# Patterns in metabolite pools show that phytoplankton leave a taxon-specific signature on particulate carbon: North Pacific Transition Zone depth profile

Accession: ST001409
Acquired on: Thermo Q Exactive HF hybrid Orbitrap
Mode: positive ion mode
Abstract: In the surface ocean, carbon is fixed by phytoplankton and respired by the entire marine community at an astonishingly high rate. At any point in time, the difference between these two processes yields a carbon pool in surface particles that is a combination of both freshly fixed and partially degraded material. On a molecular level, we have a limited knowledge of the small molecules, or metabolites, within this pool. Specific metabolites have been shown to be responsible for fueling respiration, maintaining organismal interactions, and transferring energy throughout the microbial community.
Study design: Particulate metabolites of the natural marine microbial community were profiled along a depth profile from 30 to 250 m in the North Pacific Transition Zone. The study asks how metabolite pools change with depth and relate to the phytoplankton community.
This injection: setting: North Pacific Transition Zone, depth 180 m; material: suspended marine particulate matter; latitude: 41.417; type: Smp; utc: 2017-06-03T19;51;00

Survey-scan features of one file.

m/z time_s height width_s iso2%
84.064 666 3.1e5 29 -
93.074 667 4.3e6 7 -
80.948 668 3.7e5 33 -
110.072 669 4.0e5 105 -
190.107 669 2.8e5 9 9
156.077 670 6.2e5 13 -
148.043 670 1.7e5 8 -
157.074 670 5.4e6 11 4
111.069 670 1.5e6 10 -
179.056 670 2.9e5 11 -
129.066 670 1.9e5 55 -
258.110 672 2.2e6 10 1
84.081 675 7.2e5 367 -
88.076 678 3.3e5 37 -
95.061 679 2.3e6 210 -
171.113 679 1.4e6 212 -
250.051 679 1.9e5 30 -
218.139 680 2.7e5 9 -
275.124 680 1.8e5 9 -
125.082 681 2.4e5 219 -
148.004 682 2.8e5 15 -
169.986 683 3.8e5 17 -
99.056 683 3.6e5 214 -
126.022 684 1.2e6 15 5
206.103 687 1.8e5 11 -
130.047 688 3.2e5 16 -
111.056 688 3.0e5 38 -
198.124 688 3.0e5 10 -
140.047 690 3.1e5 9 -
303.119 691 3.5e5 9 -
131.118 693 1.7e5 209 -
209.048 694 8.9e5 10 5
84.064 694 3.3e5 114 -
373.093 694 2.9e5 31 -
273.148 697 9.5e5 43 -
147.076 698 2.9e6 10 -
130.050 698 2.0e6 10 -
62.061 699 1.9e7 48 -
84.045 699 4.2e5 10 -
377.146 700 3.4e6 11 -
372.190 700 2.5e6 10 -
312.041 700 1.5e6 45 -
416.216 700 9.2e5 9 -
588.234 700 6.1e5 13 -
90.092 700 5.4e5 223 -
376.142 700 4.9e5 11 -
371.187 700 3.3e5 9 -
213.123 700 1.7e5 98 -
435.104 702 2.7e5 13 -
194.085 702 2.5e5 177 -
202.108 702 1.9e5 8 -
102.128 702 2.1e6 50 -
178.123 702 2.1e5 26 -
165.114 702 1.7e5 217 -
204.123 702 1.6e5 9 -
88.076 703 3.2e5 9 -
333.129 706 1.4e6 9 2
90.055 709 5.5e5 10 -
216.123 709 2.4e5 9 -
292.036 713 3.2e5 45 37
104.071 714 9.2e5 112 -
118.061 718 2.9e5 10 -
88.113 720 3.0e6 42 -
106.050 723 1.9e5 9 -
148.060 725 3.4e6 8 -
234.077 725 2.2e6 171 -
88.040 725 3.1e5 8 -
250.051 725 2.2e5 53 -
445.165 725 2.1e5 35 -
76.040 728 8.8e5 10 -
88.076 728 3.5e5 83 -
353.056 734 5.4e6 11 2
141.047 734 3.2e5 11 -
352.059 734 1.7e5 10 -
564.144 736 1.2e6 10 5
375.038 736 8.8e5 12 -
397.020 736 3.9e5 13 -
348.070 736 2.9e5 10 -
175.071 738 2.0e5 8 -
74.061 738 1.9e5 213 -
64.016 740 4.3e5 92 -
282.279 743 2.8e5 487 -
239.139 748 2.0e5 186 -
338.342 749 3.6e5 381 -
372.190 750 9.3e5 11 -
192.024 750 2.2e5 9 -
148.060 751 6.1e6 8 1
377.146 751 2.3e6 10 -
130.050 751 1.4e6 7 -
84.045 751 7.6e5 7 -
102.055 751 2.9e5 8 -
588.234 752 5.1e5 10 6
111.056 752 3.1e5 144 -
435.105 752 2.6e5 14 -
400.244 752 2.2e5 210 -
376.142 753 3.0e5 10 -
383.218 753 1.9e5 211 -
184.073 753 3.8e5 16 -
118.087 758 8.4e6 657 -
112.087 758 1.1e6 210 -
126.103 758 6.1e5 4 -
126.066 758 6.0e5 211 -
97.077 758 4.2e5 112 -
186.124 758 3.8e5 217 -
111.092 758 3.8e5 4 -
194.118 758 3.3e5 657 -
109.076 758 3.0e5 208 -
113.071 758 2.7e5 106 -
276.196 758 2.0e5 215 -
113.108 758 2.0e5 5 -
181.170 758 1.8e5 48 -
140.082 758 1.8e5 5 -
166.098 758 1.8e5 216 -
125.108 758 1.8e5 216 -
87.092 759 2.5e6 3 -
101.071 759 1.4e6 5 -
102.067 759 5.1e5 4 -
98.072 759 4.6e5 6 -
117.066 759 3.3e5 4 -
89.071 759 2.8e5 4 -
103.087 759 2.8e5 3 -
129.102 759 2.6e5 5 -
75.056 759 2.3e5 4 -
128.082 759 2.0e5 22 -
131.082 759 1.9e5 5 -
142.098 759 1.7e5 4 -
105.043 759 1.7e5 106 -
292.036 763 2.7e5 103 -
134.045 766 2.1e5 9 -
128.954 786 3.9e5 34 -
273.148 786 2.8e5 100 -
189.005 795 2.7e5 9 -
167.023 795 2.6e5 7 -
243.059 795 2.1e5 9 -
64.016 798 3.2e5 79 -
84.064 798 3.0e5 35 -
312.041 807 7.9e5 112 -
216.995 807 3.0e5 8 -
173.031 808 4.6e5 8 -
63.064 810 3.1e5 83 -
62.061 813 1.0e7 111 -
88.076 821 3.2e5 45 -
84.064 821 2.5e5 8 -
88.076 845 3.1e5 53 -
84.064 845 2.8e5 7 -
62.982 849 2.2e5 43 -
139.018 853 1.5e6 185 -
180.044 855 4.0e5 178 -
62.982 858 2.5e5 21 -
128.954 864 1.0e6 56 -
202.922 864 2.3e5 55 -
203.956 864 1.8e5 56 -
97.992 867 4.1e5 175 -
296.046 869 4.4e5 155 -
111.056 869 2.7e5 61 -
164.921 872 3.7e5 4 -
142.939 872 4.4e5 4 -
369.051 872 2.8e5 14 -
262.888 872 2.8e5 4 -
183.965 872 1.7e5 4 -
353.936 874 2.2e6 66 -
355.934 874 9.2e5 66 -
84.064 875 3.1e5 41 -
188.958 875 2.6e5 128 -
116.144 877 1.8e6 11 -
822.991 878 3.1e6 19 31
365.011 878 1.3e6 26 -
765.494 878 8.7e5 16 23
880.488 878 7.2e5 15 -
823.491 878 2.4e5 11 -
690.971 878 2.2e5 19 -
765.994 878 2.0e5 9 -
707.997 880 7.2e6 21 28
230.995 880 4.8e6 26 -
135.024 880 1.6e6 29 -
575.977 880 1.1e6 19 23
249.020 880 4.6e5 26 -
711.991 880 3.0e5 20 -
345.989 880 2.7e5 25 -
596.996 880 2.5e5 21 -
535.507 880 2.2e5 15 -
116.001 880 2.1e5 29 -
248.022 881 2.3e7 27 -
363.015 881 1.0e7 25 -
593.003 881 1.0e7 24 24
478.009 881 8.7e6 24 17
250.018 881 2.0e6 27 -
460.983 881 6.3e5 22 -
250.026 881 3.9e5 25 -
364.013 882 3.5e5 24 -
882.485 882 1.9e5 15 -
133.028 883 3.2e7 30 -
650.501 883 5.2e5 16 17
232.991 883 4.4e5 25 -
135.032 883 2.9e5 30 -
147.984 883 2.7e5 262 -
134.027 883 2.4e5 28 -
252.977 883 2.4e5 47 -
134.025 883 2.2e5 30 -
366.909 883 1.9e5 36 -
333.968 884 2.0e5 45 -
260.001 885 3.4e5 63 -
481.903 887 2.2e5 34 -
292.942 887 1.9e5 46 -
144.982 888 1.3e7 302 45
265.004 888 6.5e5 96 -
268.014 888 5.6e5 371 -
95.061 888 4.2e5 5 -
292.014 888 3.5e5 83 -
190.957 888 2.7e5 123 -
103.956 889 2.5e5 339 -
90.092 893 4.3e5 19 -
84.064 898 3.1e5 71 -
250.988 903 5.5e6 127 -
118.065 903 2.7e5 244 -
233.915 938 1.3e6 245 -
235.913 938 1.2e6 254 -
237.911 947 2.8e5 244 -
312.041 1015 3.7e5 214 -
262.888 1025 3.7e5 141 -
296.046 1063 1.1e6 294 -
175.119 1074 1.8e6 22 -
156.991 1100 1.6e5 4 -
183.965 1105 1.9e5 154 -
142.939 1106 5.3e5 158 -
354.026 1111 1.6e5 153 -
235.913 1115 1.0e6 249 -
233.915 1116 1.1e6 249 -
240.957 1120 2.4e5 83 -
239.923 1123 2.2e5 63 -
164.921 1124 4.6e5 95 -
353.936 1139 6.6e5 246 -
234.077 1139 6.6e5 315 -
355.934 1161 3.0e5 245 -
262.888 1163 2.5e5 14 -
257.933 1165 4.6e5 13 -
284.870 1166 1.9e5 13 -
74.097 1174 2.7e6 389 -
60.056 1233 1.7e5 108 -
137.984 1255 3.7e5 181 -
203.956 1255 3.3e5 172 -
61.040 1264 9.8e5 421 -
162.929 1274 2.9e5 168 -
136.950 1276 1.7e5 166 -
202.922 1291 6.4e5 141 -
130.967 1314 4.4e5 250 48
105.043 1317 4.0e5 11 -
128.954 1318 7.4e6 24 -
62.982 1318 1.6e6 7 -
